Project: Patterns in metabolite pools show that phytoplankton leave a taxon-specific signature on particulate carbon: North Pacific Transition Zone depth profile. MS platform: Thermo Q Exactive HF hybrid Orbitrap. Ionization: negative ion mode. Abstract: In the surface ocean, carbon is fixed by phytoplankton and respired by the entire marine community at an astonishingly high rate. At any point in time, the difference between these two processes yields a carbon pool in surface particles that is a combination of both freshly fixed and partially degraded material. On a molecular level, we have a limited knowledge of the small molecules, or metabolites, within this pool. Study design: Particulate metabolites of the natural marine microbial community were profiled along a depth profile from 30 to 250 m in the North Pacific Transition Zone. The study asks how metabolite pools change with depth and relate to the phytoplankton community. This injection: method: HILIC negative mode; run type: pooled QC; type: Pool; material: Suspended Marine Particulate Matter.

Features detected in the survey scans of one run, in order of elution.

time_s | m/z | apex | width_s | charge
849 | 123.056 | 1.5e5 | 14 | -
849 | 105.045 | 1.4e5 | 8 | -
849 | 95.024 | 1.2e5 | 6 | -
850 | 91.029 | 3.4e5 | 19 | -
850 | 68.013 | 1.8e5 | 7 | -
850 | 82.029 | 1.6e5 | 8 | -
850 | 226.054 | 9.7e4 | 17 | -
851 | 116.928 | 1.0e5 | 12 | -
852 | 101.023 | 3.3e5 | 222 | -
852 | 159.067 | 1.5e5 | 20 | -
852 | 130.040 | 1.5e5 | 11 | -
853 | 60.974 | 2.0e5 | 13 | -
854 | 228.932 | 2.6e5 | 60 | -
855 | 60.957 | 3.7e5 | 27 | -
855 | 163.062 | 2.0e5 | 13 | -
855 | 144.975 | 1.4e5 | 37 | -
856 | 222.915 | 4.0e5 | 78 | -
857 | 272.019 | 1.5e5 | 9 | -
857 | 328.880 | 1.5e5 | 54 | -
857 | 61.037 | 1.3e5 | 8 | -
858 | 61.009 | 1.7e5 | 7 | -
859 | 61.005 | 1.8e5 | 18 | -
859 | 60.979 | 1.6e5 | 15 | -
859 | 61.027 | 2.9e5 | 7 | -
860 | 250.037 | 1.0e5 | 15 | -
860 | 165.019 | 8.9e4 | 5 | -
861 | 367.037 | 2.8e5 | 13 | -
861 | 150.067 | 1.7e5 | 7 | -
861 | 147.067 | 1.4e5 | 9 | -
862 | 216.830 | 2.5e5 | 67 | -
862 | 134.035 | 2.0e5 | 31 | -
862 | 110.035 | 1.3e5 | 10 | -
863 | 131.036 | 3.1e5 | 10 | -
863 | 157.051 | 2.9e5 | 9 | -
863 | 118.040 | 2.5e5 | 29 | -
863 | 171.067 | 1.7e5 | 9 | -
863 | 105.045 | 1.7e5 | 20 | -
863 | 133.051 | 1.6e5 | 34 | -
863 | 237.125 | 1.3e5 | 8 | -
863 | 294.904 | 9.1e4 | 9 | -
863 | 246.057 | 8.9e4 | 7 | -
864 | 80.011 | 1.5e5 | 29 | -
865 | 137.940 | 1.1e5 | 7 | -
867 | 157.015 | 1.8e5 | 53 | -
868 | 93.034 | 3.2e5 | 27 | -
868 | 124.051 | 1.3e5 | 17 | -
868 | 112.998 | 9.4e4 | 14 | -
869 | 272.019 | 1.3e5 | 6 | -
869 | 288.887 | 1.1e5 | 6 | -
870 | 166.957 | 1.9e5 | 33 | -
870 | 97.972 | 1.4e5 | 11 | -
870 | 199.170 | 8.5e4 | 6 | -
871 | 101.035 | 1.4e5 | 22 | -
872 | 168.050 | 1.5e5 | 22 | -
872 | 312.011 | 1.1e5 | 8 | -
873 | 165.019 | 1.2e5 | 8 | -
874 | 98.024 | 8.8e4 | 6 | -
875 | 60.974 | 1.8e5 | 19 | -
876 | 283.265 | 2.8e5 | 4 | -
876 | 105.935 | 2.4e5 | 8 | -
877 | 308.049 | 3.5e5 | 18 | -
877 | 152.917 | 2.5e5 | 6 | -
880 | 81.952 | 4.2e5 | 24 | -
880 | 101.060 | 3.4e5 | 25 | -
881 | 100.954 | 3.0e5 | 9 | -
882 | 507.853 | 3.1e5 | 13 | -
883 | 198.927 | 4.1e5 | 21 | -
883 | 195.629 | 2.9e5 | 19 | -
884 | 127.896 | 2.9e5 | 9 | -
886 | 174.937 | 2.7e5 | 15 | -
887 | 194.229 | 2.6e5 | 13 | -
888 | 109.040 | 4.0e5 | 6 | -
890 | 60.974 | 2.2e5 | 10 | -
890 | 314.144 | 2.0e5 | 13 | -
891 | 97.047 | 3.3e5 | 20 | -
891 | 218.905 | 1.9e5 | 10 | -
893 | 61.027 | 3.9e5 | 27 | -
893 | 97.965 | 3.8e5 | 26 | -
899 | 232.874 | 2.5e5 | 23 | -
900 | 174.937 | 2.6e5 | 20 | -
901 | 129.055 | 1.8e5 | 7 | -
901 | 178.912 | 1.8e5 | 6 | -
903 | 227.557 | 3.7e5 | 15 | -
904 | 308.049 | 2.8e5 | 23 | -
904 | 249.977 | 2.2e5 | 10 | -
904 | 103.998 | 2.0e5 | 52 | -
904 | 97.009 | 2.0e5 | 9 | -
905 | 218.905 | 1.4e5 | 9 | -
906 | 127.896 | 2.5e5 | 21 | -
910 | 88.003 | 1.5e5 | 21 | -
911 | 60.957 | 4.0e5 | 47 | -
913 | 95.951 | 1.6e5 | 11 | -
914 | 115.039 | 3.5e5 | 31 | -
914 | 60.974 | 2.2e5 | 23 | -
914 | 60.975 | 1.7e5 | 7 | -
915 | 227.555 | 2.8e5 | 10 | -
915 | 82.029 | 2.1e5 | 11 | -
916 | 212.835 | 3.3e5 | 76 | -
916 | 152.917 | 3.1e5 | 28 | -
916 | 216.831 | 1.7e5 | 13 | -
